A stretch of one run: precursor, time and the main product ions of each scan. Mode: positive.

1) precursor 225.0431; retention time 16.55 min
Dominant: m/z 209.0193; 207.1703
Major: m/z 123.1114
Minor: m/z 211.1221; 197.1656; 168.1568; 167.1617; 165.1779; 155.1280; 151.1242; 147.1040; 121.0375; 95.0478
Trace: m/z 169.1360; 141.1339; 139.0477; 125.1600; 105.1120

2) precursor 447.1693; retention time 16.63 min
Dominant: m/z 391.1223; 335.1471
Major: m/z 279.1525
Minor: m/z 431.1233; 429.4590; 392.1819; 307.1664; 289.2387; 271.2186; 259.0396; 241.1462; 223.0924; 215.0984; 141.0461
Trace: m/z 430.2943; 213.1379; 177.0840; 159.0541

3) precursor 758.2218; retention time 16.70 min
Dominant: m/z 341.0179; 299.0620; 281.0515; 149.0450
Major: m/z 415.0382; 359.0290; 355.0700; 344.9771; 326.9668; 285.0092; 225.0433; 221.0846; 184.0736; 147.0660
Minor: m/z 266.9998; 239.0950; 207.0323; 167.0559

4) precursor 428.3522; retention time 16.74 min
Dominant: m/z 341.0431
Major: m/z 411.3906; 410.3595; 355.3081; 354.4314; 343.2682; 319.0416; 299.2262; 270.1933
Minor: m/z 400.4384; 385.0595; 371.1668; 368.1692; 359.0501; 353.6753; 309.2970; 269.2581; 208.9890

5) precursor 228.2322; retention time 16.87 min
Dominant: m/z 228.2286
Major: m/z 211.1443; 210.1411
Minor: m/z 193.2199; 192.2045; 175.1129; 174.0627; 170.1978; 168.1664; 145.1600; 136.0574; 128.0599; 88.0647
Trace: m/z 202.9673; 186.0740; 126.0784; 122.0884; 109.0068

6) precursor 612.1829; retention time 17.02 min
Dominant: m/z 357.0677; 355.0702
Major: m/z 402.9828; 356.0709; 285.0096; 281.0513; 221.0844; 149.0451
Minor: m/z 417.0332; 301.0587; 299.0616; 287.0070; 286.0113; 283.0488; 266.9990; 239.0953; 223.0803; 222.0850

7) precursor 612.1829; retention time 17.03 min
Dominant: m/z 357.0572; 355.0322
Major: m/z 356.0489
Minor: m/z 595.1841; 579.1668; 373.1384; 283.0018; 281.0296; 221.0510
Trace: m/z 417.0695; 372.2358; 371.0912; 357.9182; 269.0379

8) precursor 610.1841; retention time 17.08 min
Dominant: m/z 355.0702
Major: m/z 285.0098; 281.0514; 221.0845
Minor: m/z 418.9948; 415.0369; 400.9844; 299.0619; 266.9991; 239.0950; 149.0449; 147.0657
Trace: m/z 489.0565; 344.9778; 326.9657; 225.0422

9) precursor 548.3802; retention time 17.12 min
Dominant: m/z 184.0733
Major: m/z 462.3871
Minor: m/z 505.2330; 487.2056; 461.3807; 436.3277; 417.1276; 402.1801; 350.2628; 320.0198; 186.0778; 128.9536
Trace: m/z 401.9628; 390.3572; 282.0677; 275.8417; 214.1654; 99.9491

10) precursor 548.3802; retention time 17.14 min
Dominant: m/z 531.2848
Major: m/z 513.3603
Minor: m/z 505.3232; 487.4557; 462.5145; 436.4206; 350.3797; 273.2145; 184.0219
Trace: m/z 503.5552; 486.3886; 461.4659; 426.3434; 349.3409; 269.2200

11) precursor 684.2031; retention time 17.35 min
Dominant: m/z 359.0287; 355.0703; 341.0178
Major: m/z 429.0887; 400.9844; 285.0096; 281.0512; 225.0432; 221.0845; 149.0449
Minor: m/z 475.0046; 418.9954; 299.0623; 266.9992; 239.0952; 223.0635; 207.0328; 147.0657

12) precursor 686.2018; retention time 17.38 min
Dominant: m/z 361.0269; 359.0289; 357.0685; 343.0158; 341.0179; 221.0846
Major: m/z 431.0882; 429.0898; 360.0298; 356.0708; 355.0698; 342.0184; 285.0094; 281.0519; 239.0947; 225.0436; 222.0853; 149.0449

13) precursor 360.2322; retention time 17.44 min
Dominant: m/z 342.2955
Major: m/z 343.3647; 325.2297; 318.7701; 315.2186; 313.3220; 287.3169; 275.0949; 135.0510
Minor: m/z 333.3444; 316.2391; 304.2769; 300.3198; 290.2783; 275.9088; 247.2461; 231.0942; 128.9451

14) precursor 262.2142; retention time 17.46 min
Dominant: m/z 262.2139
Minor: m/z 150.0628; 149.0598
Trace: m/z 244.1774; 206.1273; 205.0400; 192.1451; 192.1113; 183.0808; 165.9745; 145.9429

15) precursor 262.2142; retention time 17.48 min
Dominant: m/z 245.2448; 244.1900
Major: m/z 179.1616; 141.0547
Minor: m/z 247.1690; 221.0874; 217.1838; 206.1862; 205.1299; 199.2390; 192.1313; 166.1102; 161.0583; 151.1107; 150.0130; 149.0934; 147.0328; 128.8745

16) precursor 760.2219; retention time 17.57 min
Dominant: m/z 505.0727; 503.1960; 431.0981; 283.0534; 281.0651; 183.9841
Major: m/z 743.3624; 504.1176; 430.0906; 429.1669; 417.0977; 357.0982; 299.1016; 281.9775
Minor: m/z 674.9512; 355.1235; 342.9748; 340.9420

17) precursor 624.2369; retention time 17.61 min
Dominant: m/z 225.0429; 221.0844
Major: m/z 299.0614; 295.1032; 281.0514; 239.0950; 207.0330; 149.0448
Minor: m/z 369.1220; 355.0703; 342.3103; 283.0192; 184.0728; 147.0656
Trace: m/z 444.2538; 443.2520; 265.0065; 209.0123

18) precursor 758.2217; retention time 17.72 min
Dominant: m/z 415.0373; 359.0285; 355.0705; 341.0177; 299.0617; 281.0512; 221.0844; 149.0448
Major: m/z 429.0894; 239.0952; 225.0432; 184.0734; 147.0655
Minor: m/z 344.9760; 326.9656; 285.0092; 207.0328; 167.0549

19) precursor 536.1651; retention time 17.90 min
Dominant: m/z 415.0367; 299.0620; 281.0513
Major: m/z 326.9648; 149.0450
Minor: m/z 359.0291; 344.9775; 341.0166; 239.0955; 223.0634; 221.0843; 184.0731; 147.0659
Trace: m/z 467.7348; 243.7422; 232.8407; 167.0553; 128.9536

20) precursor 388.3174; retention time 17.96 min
Dominant: m/z 371.2385
Major: m/z 370.3145; 343.3308; 269.2991
Minor: m/z 379.8956; 353.3685; 333.0954; 332.0772; 331.0782; 327.6635; 325.1427; 314.9496; 310.9840; 286.2051; 276.8994; 225.1964; 211.1661; 190.9073

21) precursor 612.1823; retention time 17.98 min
Dominant: m/z 357.0359; 355.0530
Major: m/z 356.0536
Minor: m/z 595.4102; 594.7051; 579.1738; 373.1629; 221.0765
Trace: m/z 371.1138; 358.0937; 283.0829; 281.9941; 227.1966

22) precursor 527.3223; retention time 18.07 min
Dominant: m/z 510.4356; 398.1833
Major: m/z 509.5176; 484.3206; 454.2285; 191.0855
Minor: m/z 469.3901; 467.3697; 464.2574
Trace: m/z 519.4916; 483.5107; 482.2410; 471.3064; 468.2096; 149.0839

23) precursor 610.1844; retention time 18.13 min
Dominant: m/z 355.0703
Major: m/z 285.0099; 281.0514; 221.0845; 149.0449
Minor: m/z 418.9948; 415.0374; 400.9847; 299.0620; 266.9991; 239.0951; 147.0659
Trace: m/z 489.0547; 344.9776; 326.9654; 225.0429

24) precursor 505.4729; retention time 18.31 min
Dominant: m/z 488.4115; 364.2730
Major: m/z 487.4658; 278.2350
Minor: m/z 489.2310; 469.4821; 461.5092; 460.4615; 449.3644; 447.4684; 446.2740; 445.1967; 421.4132; 417.0878; 365.2616; 293.2139; 281.1780; 263.9830

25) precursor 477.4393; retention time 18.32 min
Dominant: m/z 341.3060; 250.2140; 155.0102; 136.9997; 128.9538
Major: m/z 365.1960; 314.2777; 291.8420; 267.8230; 258.0449; 193.0239; 164.9964; 123.1155; 95.0993

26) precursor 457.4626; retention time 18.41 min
Dominant: m/z 230.1688; 229.1592; 228.1634
Minor: m/z 439.4465
Trace: m/z 372.1905

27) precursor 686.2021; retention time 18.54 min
Dominant: m/z 431.0870; 429.0885; 361.0261; 359.0288; 357.0677; 355.0702; 343.0154; 341.0177; 221.0844
Major: m/z 430.0888; 360.0299; 356.0710; 342.0181; 281.0515; 225.0432; 223.0798; 149.0449
Minor: m/z 222.0858

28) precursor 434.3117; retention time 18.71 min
Dominant: m/z 417.3250; 416.3904; 322.9366
Major: m/z 399.4233; 379.2437; 378.1820; 377.2937; 376.3384; 349.0433; 347.2899; 324.9653; 321.0900; 300.3030; 210.9564; 207.9225
Minor: m/z 418.3007; 393.3255; 357.1154

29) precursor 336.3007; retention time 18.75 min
Dominant: m/z 318.3925
Major: m/z 295.1731; 280.2321
Minor: m/z 300.3275; 294.0185; 279.1794; 263.2229; 249.2298; 248.1935; 240.2704; 238.2339; 235.2762; 215.0963; 210.1515; 207.2100; 195.1710; 153.1595; 109.0560

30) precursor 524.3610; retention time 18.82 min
Dominant: m/z 184.0736
Major: m/z 186.0779; 185.0771
Minor: m/z 506.3520
Trace: m/z 524.3630

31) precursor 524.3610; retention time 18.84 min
Dominant: m/z 506.3918; 183.9929
Major: m/z 185.9982; 184.9642
Trace: m/z 507.5072; 504.4566; 274.1696; 273.1268

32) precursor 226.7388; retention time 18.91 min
Dominant: m/z 209.1841
Major: m/z 210.1707; 191.1747
Minor: m/z 208.2528; 169.1432; 167.1400; 135.1698
Trace: m/z 156.1488; 149.1402; 142.1262; 128.1268; 125.0720; 109.1110; 95.0312

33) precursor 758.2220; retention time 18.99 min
Dominant: m/z 341.0179; 299.0618; 281.0515; 149.0450
Major: m/z 415.0368; 359.0286; 355.0701; 344.9771; 285.0100; 239.0956; 225.0428; 221.0846; 184.0734; 147.0657
Minor: m/z 326.9674; 266.9986; 207.0335; 167.0551

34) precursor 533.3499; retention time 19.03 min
Dominant: m/z 488.3516
Major: m/z 515.5497; 487.3625; 473.3834; 432.3336; 392.3334
Minor: m/z 524.8721; 516.4326; 501.3196; 489.4916; 477.3610; 475.3376; 459.5168; 441.4821; 436.2957; 398.8407; 391.3941; 313.0794

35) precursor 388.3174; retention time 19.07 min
Dominant: m/z 371.3199; 370.3316
Major: m/z 343.2053; 325.3412
Minor: m/z 372.2772; 361.3601; 353.9301; 353.0407; 328.3284; 311.2910; 304.3647; 288.1283; 287.2118; 273.0596; 265.2126; 260.2707; 256.2363; 245.2254

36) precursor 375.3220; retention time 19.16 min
Dominant: m/z 357.3091; 319.0940; 216.1899; 188.1219; 172.1048; 155.0281; 142.0454
Major: m/z 358.3303; 293.2047; 217.2265; 173.1408; 171.1198; 135.0994; 125.0858; 109.0492
Minor: m/z 320.1929; 170.1219; 149.0815

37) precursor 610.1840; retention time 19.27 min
Dominant: m/z 355.0702
Major: m/z 285.0099; 281.0513; 221.0845
Minor: m/z 415.0370; 400.9847; 299.0620; 266.9992; 239.0950; 149.0449; 147.0656
Trace: m/z 418.9953; 344.9765; 326.9662; 225.0424

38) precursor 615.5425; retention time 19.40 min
Dominant: m/z 503.5232
Major: m/z 502.5267; 476.4754
Minor: m/z 598.6115; 504.5249; 477.4852; 461.5403
Trace: m/z 600.8145; 557.5063; 501.6982; 460.3951; 364.3249; 359.1783; 358.1326; 140.1088

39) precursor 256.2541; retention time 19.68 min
Dominant: m/z 239.2425
Major: m/z 221.2260
Minor: m/z 238.2869; 220.2219; 219.2107
Trace: m/z 165.1923; 150.0898

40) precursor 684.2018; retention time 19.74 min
Dominant: m/z 359.0289; 341.0180
Major: m/z 429.0892; 400.9850; 355.0706; 285.0100; 281.0514; 239.0953; 225.0434; 221.0847; 149.0450
Minor: m/z 475.0037; 418.9955; 299.0623; 266.9993; 223.0639; 207.0323; 147.0658

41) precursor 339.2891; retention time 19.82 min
Dominant: m/z 321.3131; 265.3257
Major: m/z 293.3651; 247.2563; 149.1219; 134.9810; 121.0911; 109.1288; 95.0984
Minor: m/z 279.3293; 267.2227; 163.0994; 151.1914; 123.1464; 111.0807; 97.0585; 83.0542; 81.0520

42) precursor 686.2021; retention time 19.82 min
Dominant: m/z 431.0872; 429.0895; 361.0262; 359.0287; 357.0681; 355.0704; 343.0154; 342.0184; 341.0178; 221.0848
Major: m/z 524.2734; 430.0904; 402.9827; 360.0298; 356.0719; 281.0511; 225.0434; 149.0452

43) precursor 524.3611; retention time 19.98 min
Dominant: m/z 506.4325
Minor: m/z 463.3330; 186.0519; 185.0150; 184.0354
Trace: m/z 507.4488; 504.4309

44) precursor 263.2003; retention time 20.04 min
Dominant: m/z 245.1746; 175.1006; 135.0070
Major: m/z 189.1024; 164.9826; 163.0488; 149.0654; 123.0722
Minor: m/z 246.2740; 219.1442; 203.1093; 193.1967; 179.1176; 161.1272; 151.0771; 121.0839; 109.1231; 97.0777

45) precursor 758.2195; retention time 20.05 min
Dominant: m/z 415.0369; 355.0704; 341.0177; 299.0620; 281.0513; 184.0733
Major: m/z 429.0887; 359.0288; 225.0442; 221.0848; 149.0449
Minor: m/z 503.1082; 475.0072; 344.9777; 285.0116; 239.0956; 207.0333; 147.0654

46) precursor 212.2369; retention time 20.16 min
Dominant: m/z 195.1354
Major: m/z 177.1063
Minor: m/z 194.1721; 153.1363; 128.1406; 123.0619; 114.1160
Trace: m/z 195.9564; 166.0936; 154.0705; 152.1342; 135.1203; 95.0700; 88.0289

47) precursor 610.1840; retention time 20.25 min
Dominant: m/z 355.0703
Major: m/z 285.0099; 281.0514; 221.0845; 149.0449
Minor: m/z 418.9944; 415.0369; 400.9848; 299.0620; 266.9995; 239.0953; 147.0658
Trace: m/z 525.2756; 344.9762; 326.9665; 225.0428

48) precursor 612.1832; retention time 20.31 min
Dominant: m/z 357.0679; 355.0699; 221.0845
Major: m/z 402.9818; 356.0709; 301.0590; 287.0067; 285.0095; 283.0488; 281.0515; 266.9990; 223.0809; 149.0448
Minor: m/z 299.0621; 286.0107; 268.9957; 239.0956; 222.0843

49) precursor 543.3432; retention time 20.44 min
Dominant: m/z 487.2570; 485.2998
Major: m/z 526.4554; 525.4171
Minor: m/z 535.5480; 508.5134; 500.3032; 496.4444; 483.2990; 470.4014; 458.8823; 441.2368; 366.7478; 289.9500; 284.2702; 215.1032
Trace: m/z 534.8412; 429.4790

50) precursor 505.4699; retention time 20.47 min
Dominant: m/z 446.2725; 184.0730
Major: m/z 462.2609; 432.2315; 384.4597; 313.2731; 312.3847; 254.2777; 224.8765; 222.0186; 198.9715; 128.9536

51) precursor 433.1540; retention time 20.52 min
Dominant: m/z 377.1096; 335.1844
Major: m/z 321.0399; 279.1031
Minor: m/z 271.2066; 244.9842; 223.0442; 215.1085
Trace: m/z 378.1123

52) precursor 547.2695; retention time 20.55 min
Dominant: m/z 491.3338
Major: m/z 530.3982; 529.6509; 489.5353; 487.3801; 221.9383; 220.9615
Minor: m/z 528.8910; 511.2850; 504.6077; 503.3384; 501.4861; 490.3156; 484.4673; 465.4557; 462.4792; 459.5547; 306.0857

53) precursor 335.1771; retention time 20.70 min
Dominant: m/z 317.3323; 279.1683
Major: m/z 299.2758; 271.2228; 243.2036; 223.0318
Minor: m/z 318.3069; 281.1912; 276.9536; 261.2595; 195.0922; 193.0969; 191.1805; 179.1432; 165.1502; 149.1596; 135.1130; 123.1022

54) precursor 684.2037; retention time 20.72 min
Dominant: m/z 359.0287; 355.0703; 341.0178
Major: m/z 429.0887; 400.9847; 281.0512; 225.0432; 221.0846; 149.0450
Minor: m/z 475.0018; 418.9960; 299.0617; 285.0098; 266.9990; 239.0952; 223.0637; 207.0329; 147.0657

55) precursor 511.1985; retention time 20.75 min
Dominant: m/z 511.1983; 455.1358
Minor: m/z 184.0735; 104.1068

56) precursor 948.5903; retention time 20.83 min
Dominant: m/z 913.5167
Major: m/z 713.4310; 673.4154; 513.3384; 473.2284
Minor: m/z 931.6138; 930.8058; 801.5307; 601.4031; 313.1019; 273.1435
Trace: m/z 859.4603; 841.3591; 455.2526; 401.1970

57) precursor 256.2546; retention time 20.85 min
Dominant: m/z 239.2214
Major: m/z 221.2046
Minor: m/z 238.1872; 219.2572
Trace: m/z 240.1768; 220.2171; 202.2372; 172.1996; 165.1613; 151.1246; 150.1777; 139.1811

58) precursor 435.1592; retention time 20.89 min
Dominant: m/z 379.0814; 337.1304
Major: m/z 417.2994; 378.0932; 335.2613; 322.9551; 168.9161
Minor: m/z 377.3170; 375.3268; 322.0186; 320.9390; 281.0747; 280.1705; 279.0331; 273.2357; 245.0181
Trace: m/z 380.1482; 215.1767

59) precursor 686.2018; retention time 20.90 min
Dominant: m/z 361.0260; 359.0291; 357.0678; 355.0698; 343.0154; 341.0180; 221.0844; 149.0449
Major: m/z 431.0877; 429.0875; 402.9840; 360.0285; 356.0712; 342.0183; 285.0094; 225.0432; 223.0796; 222.0847

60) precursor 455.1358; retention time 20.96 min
Dominant: m/z 455.1363
Minor: m/z 316.0860; 293.6780; 282.1804; 128.9540; 93.8911

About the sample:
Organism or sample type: Homo sapiens
MS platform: LTQ Orbitrap Velos
Study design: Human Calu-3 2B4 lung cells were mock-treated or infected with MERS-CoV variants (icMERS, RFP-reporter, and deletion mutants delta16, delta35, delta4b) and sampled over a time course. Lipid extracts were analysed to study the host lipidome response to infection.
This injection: treatment: MERS-CoV delta16 mutant infection; method: lipidomics, positive mode; time: 18 hours; material: Calu-3 2B4 cells
Dataset: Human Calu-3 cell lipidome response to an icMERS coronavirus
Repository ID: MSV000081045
